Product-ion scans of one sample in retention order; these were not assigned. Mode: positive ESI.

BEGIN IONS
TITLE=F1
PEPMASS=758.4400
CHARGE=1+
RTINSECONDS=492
669.309 282
670.328 580
671.326 999
END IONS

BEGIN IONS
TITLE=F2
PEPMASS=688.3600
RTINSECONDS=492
100.114 42
103.934 41
128.965 41
159.028 40
167.206 48
184.073 999
228.765 39
388.209 58
518.312 56
629.016 49
678.430 55
END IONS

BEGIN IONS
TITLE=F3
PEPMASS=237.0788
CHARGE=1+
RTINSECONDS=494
98.916 162
104.120 162
104.939 48
111.083 212
122.975 255
151.111 41
163.074 49
167.099 37
171.100 93
177.152 23
178.118 45
189.132 24
195.085 54
201.258 77
205.163 77
217.979 65
219.183 999
219.931 124
END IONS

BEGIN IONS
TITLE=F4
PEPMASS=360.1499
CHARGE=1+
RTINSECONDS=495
85.064 70
108.085 32
173.993 21
259.171 29
272.099 58
290.195 100
300.165 22
301.062 29
304.295 138
311.163 999
343.328 329
END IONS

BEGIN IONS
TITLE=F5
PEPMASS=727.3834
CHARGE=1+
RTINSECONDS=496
142.158 63
277.155 70
286.988 57
358.221 74
369.181 322
395.895 62
400.802 68
424.065 55
557.210 157
613.267 808
635.501 68
660.847 77
669.331 999
690.663 61
END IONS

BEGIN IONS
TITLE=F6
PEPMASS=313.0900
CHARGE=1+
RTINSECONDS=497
91.038 33
107.052 224
109.049 47
207.032 194
208.032 181
209.029 381
210.012 39
211.008 57
223.027 204
224.027 205
225.028 453
225.041 540
226.043 478
227.039 999
228.020 33
241.037 279
242.038 293
243.034 593
END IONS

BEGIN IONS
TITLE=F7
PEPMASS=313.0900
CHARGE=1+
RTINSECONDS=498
69.099 45
73.083 112
175.187 50
207.128 297
208.036 137
209.048 625
209.755 130
211.117 191
212.884 43
223.206 297
224.039 482
224.989 999
227.131 123
242.142 137
243.179 424
257.228 59
280.267 81
281.228 47
END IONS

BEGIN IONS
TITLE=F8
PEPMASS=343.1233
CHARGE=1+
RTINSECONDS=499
86.055 109
174.978 184
183.102 210
197.100 208
203.176 100
211.102 102
213.226 121
229.105 175
240.294 560
243.227 814
256.130 112
260.971 140
262.946 117
283.296 267
285.274 364
302.035 113
323.044 143
325.270 999
END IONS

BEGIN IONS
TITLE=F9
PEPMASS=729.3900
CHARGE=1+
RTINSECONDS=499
669.570 49
670.398 338
671.334 999
END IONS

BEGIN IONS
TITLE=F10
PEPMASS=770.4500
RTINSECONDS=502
508.395 185
530.370 175
634.186 117
669.250 999
670.329 94
672.405 97
680.423 76
685.281 342
696.414 111
707.294 150
708.442 92
710.482 87
711.261 109
727.388 76
734.417 87
739.210 83
752.374 286
753.208 167
END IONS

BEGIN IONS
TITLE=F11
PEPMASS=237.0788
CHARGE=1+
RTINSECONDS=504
104.059 275
111.081 61
135.102 23
139.067 52
156.987 30
162.075 22
163.124 117
167.031 35
176.121 82
177.149 64
180.187 21
181.156 27
188.071 27
191.179 22
195.992 27
201.196 179
209.135 68
219.164 999
END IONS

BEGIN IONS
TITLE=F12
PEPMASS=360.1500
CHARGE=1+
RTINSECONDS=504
155.115 55
165.096 64
224.081 58
225.099 54
275.100 81
282.034 102
285.048 144
300.280 148
311.076 63
313.231 62
314.193 150
315.197 128
318.980 66
324.214 77
336.886 76
342.242 345
343.305 999
344.063 68
END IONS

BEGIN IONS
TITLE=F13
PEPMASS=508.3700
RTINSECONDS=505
104.057 999
183.976 117
431.293 65
449.367 77
490.385 200
END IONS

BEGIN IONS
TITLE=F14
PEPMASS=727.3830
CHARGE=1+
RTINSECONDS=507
127.141 76
145.082 72
155.896 73
169.202 76
184.074 240
199.239 76
200.004 73
276.264 88
369.184 304
557.209 213
563.669 79
595.564 76
613.268 658
618.578 95
634.285 81
667.947 88
669.332 999
705.390 79
END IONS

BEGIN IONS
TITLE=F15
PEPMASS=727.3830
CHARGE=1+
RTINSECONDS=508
641.759 22
669.271 999
END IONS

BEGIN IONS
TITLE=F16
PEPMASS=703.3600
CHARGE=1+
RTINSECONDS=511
101.059 25
189.031 204
190.034 62
241.063 260
242.066 147
243.068 39
245.094 451
246.097 248
247.099 64
301.156 30
302.160 29
346.149 21
372.202 23
401.209 654
402.212 999
403.214 447
END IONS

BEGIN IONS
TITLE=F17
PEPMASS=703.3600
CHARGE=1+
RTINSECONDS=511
189.013 31
241.069 29
245.071 44
371.214 22
372.226 25
401.314 781
402.204 999
403.153 160
646.306 69
647.284 20
END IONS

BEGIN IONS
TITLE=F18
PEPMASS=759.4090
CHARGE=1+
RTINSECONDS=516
189.029 30
241.062 110
245.094 173
301.157 22
371.198 46
401.208 999
701.356 150
END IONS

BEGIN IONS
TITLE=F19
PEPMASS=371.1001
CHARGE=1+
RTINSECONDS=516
149.045 54
241.062 108
266.999 604
268.978 39
281.051 107
285.009 999
299.061 59
339.038 38
355.069 909
END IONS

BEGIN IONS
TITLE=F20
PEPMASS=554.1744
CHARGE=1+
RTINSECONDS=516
255.166 159
296.230 202
313.239 162
345.290 106
371.175 999
424.226 147
469.173 109
490.934 153
493.357 104
494.473 236
495.434 252
496.302 139
518.368 103
519.207 261
522.341 217
535.428 219
536.459 811
537.381 799
END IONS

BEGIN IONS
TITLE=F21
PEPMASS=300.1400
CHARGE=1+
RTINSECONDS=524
86.024 77
95.068 196
109.123 72
114.109 147
149.955 68
168.090 125
184.019 68
187.015 69
192.209 67
199.820 113
242.010 77
253.282 136
256.142 106
258.227 95
264.280 205
272.206 198
282.191 551
283.162 999
END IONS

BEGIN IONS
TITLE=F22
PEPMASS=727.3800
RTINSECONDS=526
357.105 44
372.114 41
400.394 29
433.179 30
547.823 43
613.132 76
639.157 33
645.513 44
651.437 64
667.286 70
668.313 52
669.242 999
681.621 38
688.812 29
691.499 30
708.798 91
709.684 43
719.468 38
END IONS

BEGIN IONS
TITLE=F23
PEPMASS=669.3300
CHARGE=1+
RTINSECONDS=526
181.026 242
189.031 39
227.047 41
245.094 93
283.109 138
313.120 343
314.124 27
339.172 29
353.188 30
369.183 999
370.186 93
383.198 36
501.144 42
557.207 507
558.210 67
613.269 790
614.274 127
669.332 320
END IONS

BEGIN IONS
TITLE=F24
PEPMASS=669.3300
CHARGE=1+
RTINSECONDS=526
369.194 110
557.190 102
612.606 46
613.239 999
END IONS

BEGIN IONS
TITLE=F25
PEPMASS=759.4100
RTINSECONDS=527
104.007 31
149.856 28
184.073 183
227.068 36
241.063 61
245.094 93
275.270 26
371.198 35
372.176 29
400.866 28
401.209 999
513.161 31
563.170 26
667.484 24
670.957 26
700.925 30
701.358 388
705.534 32
END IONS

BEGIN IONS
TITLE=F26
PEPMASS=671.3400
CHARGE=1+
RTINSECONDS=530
181.026 230
182.029 59
245.094 80
283.109 98
284.113 84
313.120 235
314.123 229
315.125 91
369.182 611
370.186 895
371.188 429
557.207 104
558.210 460
559.212 435
613.266 86
614.272 841
615.275 999
671.338 654
END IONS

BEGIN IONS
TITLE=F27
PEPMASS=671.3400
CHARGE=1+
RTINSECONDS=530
369.164 56
370.148 74
371.134 28
557.168 21
558.169 72
559.160 50
613.591 217
614.312 999
615.158 702
END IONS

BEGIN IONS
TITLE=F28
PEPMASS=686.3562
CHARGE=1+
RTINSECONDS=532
160.181 85
184.093 114
431.070 152
459.314 249
503.138 85
520.278 131
524.505 129
562.626 98
570.942 128
601.238 78
602.356 94
626.486 174
627.397 464
630.658 93
636.880 118
653.476 108
668.646 878
669.480 999
END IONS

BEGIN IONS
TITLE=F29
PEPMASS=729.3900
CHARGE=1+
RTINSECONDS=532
267.134 27
357.242 28
371.152 31
447.287 29
613.407 54
614.217 186
644.460 90
669.317 147
670.267 999
671.309 95
680.080 58
684.267 28
697.282 32
710.603 65
711.438 42
712.656 44
716.264 30
720.468 29
END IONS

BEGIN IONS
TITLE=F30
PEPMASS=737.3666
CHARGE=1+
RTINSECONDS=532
181.026 37
184.073 79
245.093 44
283.110 61
290.962 20
313.119 162
369.182 503
506.786 24
546.260 53
557.205 397
613.268 999
669.331 629
END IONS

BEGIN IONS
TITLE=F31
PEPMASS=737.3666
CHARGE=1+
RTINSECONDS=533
613.177 113
669.232 999
688.317 29
737.368 119
END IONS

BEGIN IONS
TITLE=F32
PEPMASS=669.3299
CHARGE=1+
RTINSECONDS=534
181.026 184
189.031 29
227.047 33
245.094 76
283.109 121
313.120 299
339.172 34
353.187 24
369.182 999
383.198 41
501.144 39
557.206 534
613.268 948
669.331 469
END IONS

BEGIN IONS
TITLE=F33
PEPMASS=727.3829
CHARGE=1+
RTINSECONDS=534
282.028 101
427.373 27
499.201 69
641.880 40
669.373 999
708.411 136
709.606 68
717.328 56
END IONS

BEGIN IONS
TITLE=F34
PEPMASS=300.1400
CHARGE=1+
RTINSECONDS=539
68.943 22
114.116 31
128.071 34
139.092 42
150.151 39
162.096 35
165.081 141
181.031 27
199.194 85
226.197 50
242.818 40
254.300 55
265.043 25
266.262 61
271.118 72
282.353 404
283.291 999
END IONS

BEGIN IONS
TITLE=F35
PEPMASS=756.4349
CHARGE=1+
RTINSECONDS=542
248.973 33
428.305 35
436.231 32
475.301 50
524.370 31
546.345 118
572.046 36
573.501 42
613.194 98
658.416 33
669.244 999
671.303 42
697.307 255
698.283 41
713.470 58
738.488 153
739.553 38
756.433 135
END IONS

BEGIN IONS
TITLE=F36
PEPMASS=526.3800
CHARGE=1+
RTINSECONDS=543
104.107 438
105.110 141
184.073 999
185.077 366
186.078 260
508.366 135
526.377 336
END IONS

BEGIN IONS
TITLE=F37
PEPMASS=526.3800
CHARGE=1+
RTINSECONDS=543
184.030 240
185.028 97
186.048 47
506.344 42
507.391 330
508.357 999
END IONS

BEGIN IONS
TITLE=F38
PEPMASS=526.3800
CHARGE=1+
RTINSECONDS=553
104.107 412
105.110 145
184.073 999
185.077 375
186.078 274
343.310 21
508.366 145
526.377 334
END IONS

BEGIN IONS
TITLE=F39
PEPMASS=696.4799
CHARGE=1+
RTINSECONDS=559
104.932 44
133.087 69
137.965 43
171.138 138
182.127 39
184.073 478
191.924 40
192.854 45
227.201 104
309.278 615
465.235 365
467.422 38
488.373 54
526.288 999
638.352 69
END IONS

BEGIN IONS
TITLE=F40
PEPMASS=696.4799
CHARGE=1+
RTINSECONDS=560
184.112 21
309.301 93
526.196 43
611.140 373
612.105 83
635.317 32
637.526 42
638.327 130
660.604 20
661.556 21
664.430 999
678.450 64
679.404 220
END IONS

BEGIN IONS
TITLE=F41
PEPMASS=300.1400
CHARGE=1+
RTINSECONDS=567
111.045 90
139.172 190
150.136 72
150.942 78
168.181 113
195.176 99
196.121 141
200.097 116
208.101 144
214.869 95
224.116 184
226.247 92
240.117 76
240.834 119
258.266 124
282.292 999
283.196 891
285.121 314
END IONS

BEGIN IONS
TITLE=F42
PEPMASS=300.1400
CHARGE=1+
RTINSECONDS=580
134.977 43
136.138 43
168.116 43
189.118 55
198.160 59
200.014 42
210.007 43
214.840 42
222.078 49
225.166 46
227.090 36
240.006 167
245.088 69
246.146 60
254.123 45
265.062 77
282.225 670
283.157 999
END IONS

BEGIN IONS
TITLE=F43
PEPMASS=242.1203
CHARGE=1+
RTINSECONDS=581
125.109 42
126.089 54
133.047 47
134.049 69
154.034 45
158.135 49
168.092 40
169.949 42
178.962 86
182.120 355
183.183 145
194.866 47
197.858 48
200.012 64
205.079 55
207.170 121
224.239 999
225.255 291
END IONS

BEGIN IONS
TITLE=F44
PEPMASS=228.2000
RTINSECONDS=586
95.102 30
97.081 38
109.030 20
129.074 30
151.054 29
175.137 396
193.118 952
210.168 148
211.146 999
END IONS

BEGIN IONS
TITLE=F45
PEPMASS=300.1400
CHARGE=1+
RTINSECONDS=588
109.082 146
133.003 75
181.114 87
199.021 122
200.072 275
211.167 99
228.217 85
239.148 84
240.061 271
242.044 113
244.062 115
254.270 87
255.132 236
256.803 173
272.096 67
282.166 595
283.234 999
283.968 154
END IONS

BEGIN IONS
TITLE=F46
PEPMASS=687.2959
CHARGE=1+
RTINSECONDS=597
198.992 179
239.047 25
331.086 211
387.149 619
519.110 128
575.173 721
631.235 999
687.298 257
END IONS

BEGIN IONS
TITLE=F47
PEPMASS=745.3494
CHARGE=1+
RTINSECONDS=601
183.992 91
401.130 25
445.073 23
503.222 21
609.137 24
660.052 24
684.802 23
685.504 156
686.610 163
687.215 999
709.371 31
727.431 694
728.433 314
745.339 74
END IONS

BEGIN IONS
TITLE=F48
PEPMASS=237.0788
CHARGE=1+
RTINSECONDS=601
104.085 421
105.004 32
111.049 53
127.003 33
151.047 50
153.091 23
159.126 27
162.094 43
162.979 35
175.947 43
177.168 164
178.981 84
196.045 105
201.135 43
205.224 40
208.066 34
219.019 999
219.928 46
END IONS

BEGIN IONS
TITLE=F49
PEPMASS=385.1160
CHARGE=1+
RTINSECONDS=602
146.092 31
147.066 24
149.045 104
163.060 999
181.071 181
237.079 55
281.051 245
297.046 43
299.062 163
385.118 40
END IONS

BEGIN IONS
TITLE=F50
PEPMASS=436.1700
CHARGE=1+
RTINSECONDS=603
163.060 126
164.060 29
165.057 82
237.079 822
238.080 323
239.076 999
387.112 39
END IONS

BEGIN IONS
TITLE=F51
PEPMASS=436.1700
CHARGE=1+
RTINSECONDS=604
237.040 104
238.081 46
239.040 139
385.201 22
386.360 76
387.074 999
417.493 30
418.500 87
419.179 174
END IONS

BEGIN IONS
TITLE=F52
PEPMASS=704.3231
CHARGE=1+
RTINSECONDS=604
184.054 82
251.730 51
273.901 78
341.290 54
355.944 106
377.901 91
385.244 56
400.084 70
569.053 195
569.814 96
619.123 74
651.529 46
673.549 56
685.596 46
686.572 194
687.254 883
695.205 999
695.913 149
END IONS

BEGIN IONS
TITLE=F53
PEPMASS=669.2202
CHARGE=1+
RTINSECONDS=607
181.026 145
201.111 68
225.973 66
245.095 85
283.110 81
313.119 201
327.907 82
328.834 128
369.182 961
460.839 78
488.541 87
495.218 77
499.061 80
557.208 558
613.268 999
632.952 87
644.262 79
652.736 71
END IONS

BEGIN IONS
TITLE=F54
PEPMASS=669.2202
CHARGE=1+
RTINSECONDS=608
328.716 31
369.172 81
557.147 81
571.332 31
583.874 37
611.309 29
613.169 999
633.302 23
650.488 24
651.347 81
652.368 32
END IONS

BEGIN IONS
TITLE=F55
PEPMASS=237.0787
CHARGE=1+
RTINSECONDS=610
103.986 300
105.127 34
109.113 135
115.099 34
121.051 39
134.972 125
167.213 37
171.093 90
173.085 40
175.119 43
177.125 118
178.961 292
190.843 143
195.111 81
205.092 53
209.059 82
219.113 999
220.095 101
END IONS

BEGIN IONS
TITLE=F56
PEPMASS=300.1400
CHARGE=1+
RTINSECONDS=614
89.006 79
98.082 73
107.079 54
114.116 149
127.028 182
139.088 44
141.849 43
168.125 53
176.086 46
202.973 54
219.183 159
254.198 156
258.198 76
264.860 59
268.112 207
282.218 355
283.241 999
284.087 66
END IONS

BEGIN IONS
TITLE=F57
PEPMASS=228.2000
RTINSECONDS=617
95.119 23
97.059 40
109.133 30
151.190 28
175.109 371
193.134 959
210.197 170
211.141 999
END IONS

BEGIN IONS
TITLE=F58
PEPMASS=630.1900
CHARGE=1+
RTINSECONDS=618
183.965 210
225.107 296
340.997 235
351.347 339
373.088 626
446.349 249
458.875 245
494.872 182
528.014 216
545.020 517
569.453 379
570.401 220
593.942 253
595.185 393
598.406 223
611.658 816
612.520 999
613.454 582
END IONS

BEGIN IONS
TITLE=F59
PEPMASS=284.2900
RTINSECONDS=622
113.059 73
123.111 89
125.145 62
133.077 72
152.134 65
181.210 109
195.179 58
209.059 58
210.108 56
224.128 276
224.943 95
226.170 139
238.217 102
242.113 56
254.243 110
256.231 96
266.142 999
267.062 557
END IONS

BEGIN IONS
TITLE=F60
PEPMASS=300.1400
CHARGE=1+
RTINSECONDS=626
97.964 230
106.016 217
123.889 397
132.999 398
168.038 176
197.099 182
213.120 253
214.089 312
225.100 454
226.058 252
237.074 299
239.197 242
240.039 352
254.076 236
265.251 676
272.094 583
282.307 999
283.210 972
END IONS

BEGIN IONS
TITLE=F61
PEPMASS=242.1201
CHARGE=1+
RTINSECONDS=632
116.096 95
145.112 124
154.122 138
169.188 98
179.180 81
181.891 841
182.990 366
185.123 91
192.219 97
199.033 154
200.189 437
200.985 85
205.123 70
206.170 198
207.201 217
214.163 155
224.169 999
225.107 646
END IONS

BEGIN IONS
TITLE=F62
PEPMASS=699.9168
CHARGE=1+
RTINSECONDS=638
311.341 235
312.369 153
357.058 101
380.879 103
443.032 108
575.403 241
611.406 106
614.316 154
615.285 199
623.491 151
625.536 152
639.545 112
640.507 185
641.473 216
642.426 160
681.578 323
682.509 999
683.508 556
END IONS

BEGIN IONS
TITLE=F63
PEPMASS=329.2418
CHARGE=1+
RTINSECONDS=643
136.913 509
180.974 184
183.067 401
186.035 265
187.156 168
197.075 314
237.160 198
239.011 160
250.975 320
253.045 319
255.083 822
268.211 934
269.262 200
271.049 117
283.245 252
310.277 158
311.171 999
312.241 263
END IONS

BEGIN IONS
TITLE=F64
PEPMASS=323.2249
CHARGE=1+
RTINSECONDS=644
123.051 115
137.056 74
153.066 59
165.051 69
179.027 63
181.221 81
191.213 96
193.004 68
209.085 193
223.105 83
235.134 122
249.125 61
263.195 338
265.218 191
277.268 197
280.969 123
287.135 112
305.252 999
END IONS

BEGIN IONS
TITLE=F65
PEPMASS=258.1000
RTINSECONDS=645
100.084 52
113.135 100
132.919 53
157.990 47
183.216 63
183.927 42
198.048 75
199.068 40
201.198 99
212.161 70
216.162 84
216.992 104
223.006 284
226.153 165
230.074 37
239.085 125
240.152 699
241.139 999
END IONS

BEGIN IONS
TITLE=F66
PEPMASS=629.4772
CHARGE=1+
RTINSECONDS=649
121.835 6
123.041 9
195.099 6
237.109 6
328.833 6
337.227 5
351.247 11
543.378 5
611.408 9
629.479 999
END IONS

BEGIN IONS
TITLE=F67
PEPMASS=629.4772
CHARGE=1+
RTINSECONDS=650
325.278 146
351.359 243
415.245 143
499.300 157
541.232 184
544.178 276
545.050 311
555.322 135
566.331 130
569.345 295
571.137 449
573.309 164
586.387 141
587.176 131
597.454 292
610.801 367
611.482 999
612.481 422
END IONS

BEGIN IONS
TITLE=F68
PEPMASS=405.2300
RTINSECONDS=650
95.043 13
95.085 25
97.065 18
108.851 14
109.101 25
123.116 19
137.132 21
163.149 17
177.206 13
179.181 13
183.922 14
243.936 16
306.852 27
317.246 15
331.266 15
338.939 13
387.332 13
405.227 999
END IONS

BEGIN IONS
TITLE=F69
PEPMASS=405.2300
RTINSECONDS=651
126.997 72
179.132 68
232.971 87
293.298 74
307.021 202
320.182 75
321.252 89
333.263 63
345.180 156
346.187 80
347.305 212
361.357 77
363.299 115
364.286 70
369.364 135
373.256 134
387.308 999
388.332 158
END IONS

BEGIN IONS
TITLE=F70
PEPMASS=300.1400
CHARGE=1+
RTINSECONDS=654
126.000 47
136.827 148
161.113 51
186.072 56
204.143 96
215.029 125
216.235 99
223.227 125
236.145 109
240.119 270
242.200 115
255.306 170
257.313 51
258.189 140
259.182 60
280.256 84
282.211 713
283.156 999
END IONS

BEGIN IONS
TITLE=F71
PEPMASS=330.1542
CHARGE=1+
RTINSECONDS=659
123.102 48
144.983 74
185.988 252
198.035 44
207.125 999
244.970 49
251.030 44
256.070 98
258.063 62
268.330 365
269.321 175
270.330 78
272.098 95
286.048 52
295.171 112
311.253 81
312.304 235
313.146 284
END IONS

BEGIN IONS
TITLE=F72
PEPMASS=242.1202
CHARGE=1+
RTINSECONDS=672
81.016 51
106.023 51
127.023 48
141.020 50
169.213 125
171.011 86
175.152 54
182.100 873
183.101 80
195.179 49
196.206 131
198.213 50
199.962 57
200.977 59
206.126 80
207.075 412
224.164 999
225.180 297
END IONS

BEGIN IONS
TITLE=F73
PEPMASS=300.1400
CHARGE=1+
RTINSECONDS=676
99.052 141
138.987 145
168.010 120
173.217 304
179.092 188
188.158 109
189.039 97
204.094 118
212.257 309
222.109 148
240.146 290
244.113 125
252.197 98
257.713 152
264.211 174
266.198 217
282.280 941
283.187 999
END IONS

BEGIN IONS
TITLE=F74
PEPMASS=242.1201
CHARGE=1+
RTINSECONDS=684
81.013 190
126.093 131
135.076 92
148.947 227
153.008 89
172.177 84
181.048 192
182.073 812
183.125 103
196.236 280
199.164 100
200.027 306
200.846 62
206.257 60
207.117 218
214.165 61
224.125 999
225.143 763
END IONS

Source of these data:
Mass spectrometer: LTQ Velos ETD
Sample: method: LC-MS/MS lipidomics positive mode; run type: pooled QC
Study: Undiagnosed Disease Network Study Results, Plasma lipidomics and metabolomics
